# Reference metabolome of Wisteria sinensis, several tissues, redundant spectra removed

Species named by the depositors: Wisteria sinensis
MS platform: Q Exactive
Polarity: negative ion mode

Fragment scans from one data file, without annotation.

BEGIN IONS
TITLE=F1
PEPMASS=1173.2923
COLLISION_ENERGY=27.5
594.1545 4
593.1506 42
579.1352 30
286.0438 5
285.0403 100
284.0326 12
END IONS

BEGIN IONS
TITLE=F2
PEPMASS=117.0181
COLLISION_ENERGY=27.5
117.0184 15
99.9245 4
99.0075 8
90.0084 3
74.0314 3
73.0281 100
END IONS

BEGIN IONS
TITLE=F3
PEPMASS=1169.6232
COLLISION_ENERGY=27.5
492.1223 7
491.1191 100
193.0498 7
175.0392 12
161.0235 8
160.0156 12
153.0183 16
152.0105 43
134.0363 11
132.0206 3
109.0284 8
108.0205 29
END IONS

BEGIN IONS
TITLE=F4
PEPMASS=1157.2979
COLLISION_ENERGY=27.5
448.0962 6
447.0927 100
286.0440 4
285.0401 98
284.0324 47
269.0453 5
256.0370 3
255.0297 3
151.0027 3
END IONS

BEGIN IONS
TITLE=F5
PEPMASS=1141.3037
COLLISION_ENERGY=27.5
577.1558 18
563.1404 11
270.0487 5
269.0453 100
268.0377 5
END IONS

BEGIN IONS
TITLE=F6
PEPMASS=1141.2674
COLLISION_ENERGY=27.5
490.1068 8
489.1033 100
286.0437 4
285.0400 87
284.0324 52
256.0371 3
END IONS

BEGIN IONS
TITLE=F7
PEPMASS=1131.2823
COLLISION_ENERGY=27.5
538.1277 6
537.1247 78
332.0701 4
331.0668 100
313.0564 13
169.0133 5
168.0055 51
167.0340 7
149.9949 20
149.0234 6
125.0233 37
124.0156 15
123.0077 29
95.0125 4
END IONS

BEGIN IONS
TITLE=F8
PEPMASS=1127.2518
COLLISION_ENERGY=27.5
505.0986 11
490.1070 9
489.1035 100
301.0349 10
300.0267 5
286.0436 5
285.0401 87
284.0325 55
256.0372 4
151.0028 5
END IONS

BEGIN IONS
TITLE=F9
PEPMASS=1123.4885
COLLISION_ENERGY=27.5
1123.4894 15
482.2618 5
481.2568 100
253.2168 30
245.0427 61
171.0055 14
152.9948 56
96.9682 4
78.9577 52
END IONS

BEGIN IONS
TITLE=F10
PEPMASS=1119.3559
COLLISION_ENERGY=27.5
620.1698 9
619.1663 79
270.0486 5
269.0453 100
268.0375 16
END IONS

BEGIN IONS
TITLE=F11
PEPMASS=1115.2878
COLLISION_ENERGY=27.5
491.1106 4
490.1072 9
489.1038 100
286.0435 6
285.0402 65
284.0326 45
269.0452 4
151.0027 4
END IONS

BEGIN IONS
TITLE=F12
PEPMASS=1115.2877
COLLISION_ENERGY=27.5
635.1615 9
593.1484 6
522.1336 6
521.1299 100
489.1030 7
286.0422 3
285.0401 23
284.0325 12
223.0609 5
205.0499 9
191.0344 6
190.0265 10
176.0105 3
175.0033 4
164.0470 6
153.0184 15
152.0105 43
149.0235 9
109.0285 9
108.0205 29
END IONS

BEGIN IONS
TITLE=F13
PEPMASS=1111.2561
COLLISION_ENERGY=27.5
490.1068 8
489.1035 100
285.0401 64
284.0324 37
END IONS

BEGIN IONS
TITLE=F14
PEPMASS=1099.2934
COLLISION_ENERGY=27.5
522.1331 4
521.1296 100
269.0453 4
223.0606 5
205.0499 9
191.0342 7
190.0263 11
176.0107 3
175.0028 4
164.0470 6
153.0184 16
152.0105 43
149.0234 8
109.0284 9
108.0205 30
END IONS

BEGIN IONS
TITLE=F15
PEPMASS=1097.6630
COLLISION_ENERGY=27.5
545.2951 5
445.2071 5
310.2115 5
309.2067 100
291.1962 25
263.2019 3
253.0926 14
235.0825 7
227.1283 15
211.1331 11
210.1208 3
209.1176 92
199.1327 3
197.1175 61
169.1228 5
111.0803 11
96.9588 4
83.0488 4
END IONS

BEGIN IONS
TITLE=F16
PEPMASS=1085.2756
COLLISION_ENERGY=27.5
522.1331 8
521.1295 100
223.0606 5
205.0499 9
191.0342 7
190.0263 10
176.0107 4
175.0028 4
164.0470 5
153.0183 16
152.0105 46
149.0234 8
109.0285 8
108.0205 29
END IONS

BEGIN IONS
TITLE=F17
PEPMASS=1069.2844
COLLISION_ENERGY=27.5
492.1213 9
491.1175 100
490.1071 20
489.1036 22
287.0457 7
286.0428 18
285.0391 37
284.0325 18
193.0498 8
175.0392 14
161.0235 8
160.0156 13
153.0184 19
152.0105 52
134.0363 13
133.0285 3
132.0206 3
109.0285 9
108.0205 34
END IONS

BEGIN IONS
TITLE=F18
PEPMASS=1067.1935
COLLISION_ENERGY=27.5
490.1074 5
489.1035 100
286.0436 3
285.0401 90
284.0325 59
256.0373 4
133.0284 3
END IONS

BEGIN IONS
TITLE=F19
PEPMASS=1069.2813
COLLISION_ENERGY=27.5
473.1086 23
270.0487 5
269.0452 100
268.0374 17
117.0334 4
END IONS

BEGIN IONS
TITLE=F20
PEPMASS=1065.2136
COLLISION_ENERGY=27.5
503.1194 4
473.1086 16
443.0983 4
311.0558 3
299.0558 86
285.0370 4
284.0324 60
270.0490 4
269.0453 100
268.0375 13
255.0295 5
117.0335 4
END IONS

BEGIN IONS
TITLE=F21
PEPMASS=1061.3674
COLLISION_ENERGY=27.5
1030.3448 11
1029.3412 52
1011.3341 6
743.2943 8
599.2526 5
581.2405 33
563.2300 6
459.1796 6
447.0932 34
400.1665 8
386.1488 4
358.1560 6
293.1293 3
286.0440 5
285.0405 100
284.0328 18
223.0608 3
175.0391 4
151.0029 6
149.0233 5
133.0285 7
96.9589 3
END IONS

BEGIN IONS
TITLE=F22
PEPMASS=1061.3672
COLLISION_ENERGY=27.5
1030.3417 8
1029.3406 47
1011.3271 5
743.2923 7
599.2512 6
582.2432 4
581.2399 33
563.2300 5
459.1794 5
447.0927 32
400.1660 8
386.1474 4
358.1560 5
293.1284 3
286.0433 4
285.0402 100
284.0326 16
151.0027 5
149.0233 4
133.0284 7
END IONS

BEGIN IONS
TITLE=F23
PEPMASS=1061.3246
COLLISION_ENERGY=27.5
594.1537 7
593.1506 100
467.1667 14
447.0923 4
365.1352 5
323.1246 26
305.1142 9
285.0401 60
284.0325 43
229.0977 4
203.0819 7
189.0661 15
175.0868 5
161.0711 8
END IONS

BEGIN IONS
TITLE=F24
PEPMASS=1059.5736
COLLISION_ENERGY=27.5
707.3488 8
689.3414 4
601.4165 4
415.1452 15
397.1349 30
310.2093 4
309.2067 100
291.1965 23
277.2168 4
235.0819 4
211.1333 7
209.1176 4
197.1174 26
179.0554 4
175.0238 76
171.1016 4
125.0231 5
115.0025 40
113.0233 5
111.0806 5
101.0231 8
97.0284 6
96.9587 4
89.0231 10
87.0075 35
85.0281 5
83.0126 3
END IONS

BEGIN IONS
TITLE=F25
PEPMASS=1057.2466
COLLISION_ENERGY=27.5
594.1539 11
593.1509 100
464.0910 3
463.0880 40
301.0346 19
300.0273 41
286.0439 4
285.0402 62
284.0326 38
271.0246 22
255.0296 10
243.0294 4
151.0027 7
END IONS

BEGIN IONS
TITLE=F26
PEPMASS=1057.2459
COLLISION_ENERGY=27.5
594.1543 7
593.1508 87
286.0439 6
285.0402 100
284.0325 12
151.0027 4
133.0284 4
END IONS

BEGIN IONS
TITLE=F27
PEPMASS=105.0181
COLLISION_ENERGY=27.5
105.0181 100
75.0074 40
72.9918 66
65.0131 4
59.0125 17
END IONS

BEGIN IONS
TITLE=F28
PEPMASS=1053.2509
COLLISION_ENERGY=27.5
516.0858 4
515.0825 69
447.0927 26
286.0436 5
285.0401 100
284.0325 20
253.0501 4
151.0027 3
END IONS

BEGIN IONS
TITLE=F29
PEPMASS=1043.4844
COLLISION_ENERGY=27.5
368.1217 7
367.1182 100
353.0984 3
352.0948 53
310.0435 4
309.0402 60
297.0401 5
188.0108 5
END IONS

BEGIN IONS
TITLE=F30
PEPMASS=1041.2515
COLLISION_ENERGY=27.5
594.1539 9
593.1506 100
447.0929 29
286.0436 5
285.0401 90
284.0325 58
256.0374 3
151.0026 4
133.0284 4
END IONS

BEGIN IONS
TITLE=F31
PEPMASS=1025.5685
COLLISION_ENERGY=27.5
687.3182 4
669.3130 5
415.1461 9
397.1347 36
379.1263 7
307.1910 6
290.1841 3
289.1807 100
277.2173 42
245.1914 4
235.0822 4
179.0554 5
141.0159 3
125.0232 4
113.0232 6
109.0646 7
101.0231 11
89.0231 12
85.0282 4
71.0125 13
END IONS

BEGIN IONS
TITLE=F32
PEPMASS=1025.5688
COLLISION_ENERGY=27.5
669.3150 4
415.1440 11
397.1350 53
379.1229 8
307.1904 6
290.1847 6
289.1809 100
278.2199 4
277.2169 60
245.1906 6
235.0810 5
179.0551 4
161.0444 4
143.0345 4
141.0164 9
125.0233 7
119.0335 4
113.0233 10
109.0648 7
101.0232 18
89.0233 16
87.0076 5
85.0281 5
71.0125 18
END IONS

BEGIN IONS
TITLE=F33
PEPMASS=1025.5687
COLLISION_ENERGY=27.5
965.5468 6
415.1453 24
397.1345 86
379.1232 9
307.1911 88
290.1832 6
289.1808 99
278.2216 7
277.2169 100
245.1905 17
235.0817 8
221.0659 5
209.1179 9
191.1437 7
185.1171 6
163.1122 7
161.0447 7
125.0229 12
119.0340 6
116.9275 6
113.0232 15
101.0231 29
97.0284 7
89.0230 22
87.0075 9
85.0283 9
73.0282 5
71.0125 33
END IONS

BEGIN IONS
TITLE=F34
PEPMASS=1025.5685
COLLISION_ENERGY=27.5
965.5465 8
687.3173 4
415.1459 20
397.1347 86
379.1230 11
307.1913 82
290.1850 5
289.1808 83
278.2211 6
277.2170 100
245.1905 14
235.0815 9
209.1176 17
191.1432 8
185.1175 7
179.0554 8
163.1122 7
161.0445 6
125.0959 5
125.0233 9
119.0338 7
113.0233 16
101.0231 27
97.0283 6
89.0232 23
87.0075 9
85.0282 7
71.0125 29
END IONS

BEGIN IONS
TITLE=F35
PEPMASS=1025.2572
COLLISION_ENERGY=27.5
594.1542 5
593.1511 77
286.0440 5
285.0403 100
284.0327 12
133.0284 3
END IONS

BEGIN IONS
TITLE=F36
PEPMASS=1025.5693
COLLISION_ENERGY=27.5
965.5477 8
415.1456 20
397.1348 63
379.1252 9
307.1915 96
289.1809 100
277.2171 98
245.1905 21
237.1126 6
235.0817 9
209.1177 22
191.1435 11
185.1174 8
179.0553 9
163.1118 10
161.0444 7
125.0961 7
125.0234 11
119.0340 7
113.0234 15
101.0232 25
97.0649 6
97.0283 7
89.0231 25
87.0075 8
85.0282 9
83.0126 6
71.0125 31
END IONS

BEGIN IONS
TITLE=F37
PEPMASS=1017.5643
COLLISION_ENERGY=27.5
725.3622 6
707.3483 10
619.4221 3
415.1460 19
397.1349 26
328.2209 5
327.2176 100
309.2071 43
291.1969 14
229.1440 9
211.1334 16
197.1177 12
179.0552 3
171.1019 21
125.0233 3
113.0233 5
101.0232 8
97.0283 4
96.9588 7
89.0232 9
85.0282 7
71.0125 12
END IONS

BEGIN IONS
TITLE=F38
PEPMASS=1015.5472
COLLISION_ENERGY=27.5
1015.5434 6
707.3469 5
705.3336 5
415.1452 23
397.1347 37
328.2203 7
327.2174 100
325.2016 26
309.2070 40
307.1910 27
291.1961 10
289.1808 20
245.1904 5
229.1440 8
211.1333 17
209.1175 15
197.1175 17
179.0552 5
171.1015 26
125.0960 6
113.0230 7
101.0231 14
97.0646 5
97.0282 5
96.9588 28
89.0231 16
85.0282 10
71.0125 18
END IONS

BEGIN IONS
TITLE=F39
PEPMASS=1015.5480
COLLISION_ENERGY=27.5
415.1466 26
397.1348 42
309.2072 100
307.1917 67
293.2135 17
291.1965 56
289.1810 67
245.1909 21
235.0821 10
227.1283 13
211.1334 12
209.1177 25
197.1178 51
191.1436 10
185.1179 17
171.1019 12
125.0961 14
125.0231 13
119.0341 12
116.9275 36
113.0233 20
111.0804 12
101.0232 29
97.0283 17
96.9589 40
89.0231 31
85.0283 14
71.0126 38
END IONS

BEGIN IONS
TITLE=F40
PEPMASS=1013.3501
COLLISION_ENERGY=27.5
610.1484 8
609.1456 100
301.0347 27
300.0272 74
271.0246 35
255.0295 17
243.0296 6
178.9977 4
151.0027 7
END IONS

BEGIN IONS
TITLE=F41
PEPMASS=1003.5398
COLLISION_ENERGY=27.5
1003.5460 40
963.8585 8
872.6774 7
782.4135 7
699.9611 6
675.3558 9
462.7592 6
415.1449 13
397.1356 65
309.2072 100
307.1894 9
291.1975 18
289.1804 9
277.2165 29
211.1332 9
197.1174 20
130.9414 8
113.0229 9
101.0232 8
89.0231 17
88.9866 12
80.9595 6
72.0547 5
71.0126 9
END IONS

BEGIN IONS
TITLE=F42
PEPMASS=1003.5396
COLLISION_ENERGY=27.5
1003.5347 37
975.4084 5
689.3419 7
675.3631 5
415.1458 17
406.3354 4
397.1355 45
310.2096 4
309.2070 100
309.1723 8
291.1961 16
277.2173 29
255.2336 4
247.9777 4
213.0217 4
197.1176 12
179.0553 5
124.9335 3
119.0339 5
116.9281 4
111.0800 4
101.0230 6
89.0231 14
83.0126 5
71.0124 8
END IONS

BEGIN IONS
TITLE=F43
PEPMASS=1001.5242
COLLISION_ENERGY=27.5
517.7908 16
453.4196 18
437.3847 18
415.1443 30
397.1334 100
307.1913 79
289.1804 68
277.2165 72
101.0231 31
89.0230 17
END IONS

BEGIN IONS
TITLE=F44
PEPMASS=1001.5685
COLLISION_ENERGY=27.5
725.3594 8
707.3492 8
603.4267 4
415.1452 17
397.1351 18
328.2209 5
327.2173 100
309.2066 9
293.2121 39
291.1958 4
229.1441 9
211.1332 15
195.1380 5
171.1017 22
113.0234 4
101.0232 8
96.9588 6
89.0231 9
85.0282 7
71.0125 12
END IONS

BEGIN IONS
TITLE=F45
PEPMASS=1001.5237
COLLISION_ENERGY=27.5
1001.5215 34
947.5315 6
749.7163 4
687.3190 10
669.3110 10
415.1451 10
398.1390 6
397.1343 47
379.1259 10
342.2347 5
341.2324 4
307.1913 9
290.1840 5
289.1808 100
278.2211 5
277.2166 50
235.0820 6
179.0554 8
161.0444 5
125.0233 5
118.9253 4
117.9277 10
116.9275 22
113.0234 6
101.0231 6
96.9586 7
89.0231 11
71.0125 14
END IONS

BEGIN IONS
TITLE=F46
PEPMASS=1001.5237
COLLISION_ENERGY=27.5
1001.5252 39
675.3643 9
669.3148 9
415.1451 17
398.1387 8
397.1341 74
379.1242 8
343.2422 7
342.2366 15
341.2324 24
307.1902 9
290.1848 6
289.1807 100
278.2203 14
277.2177 55
171.1021 8
119.0339 6
118.9685 8
118.9253 18
117.9276 31
116.9275 81
113.0234 6
101.0233 11
99.9246 9
96.9591 7
89.0232 16
71.0125 12
69.9382 16
END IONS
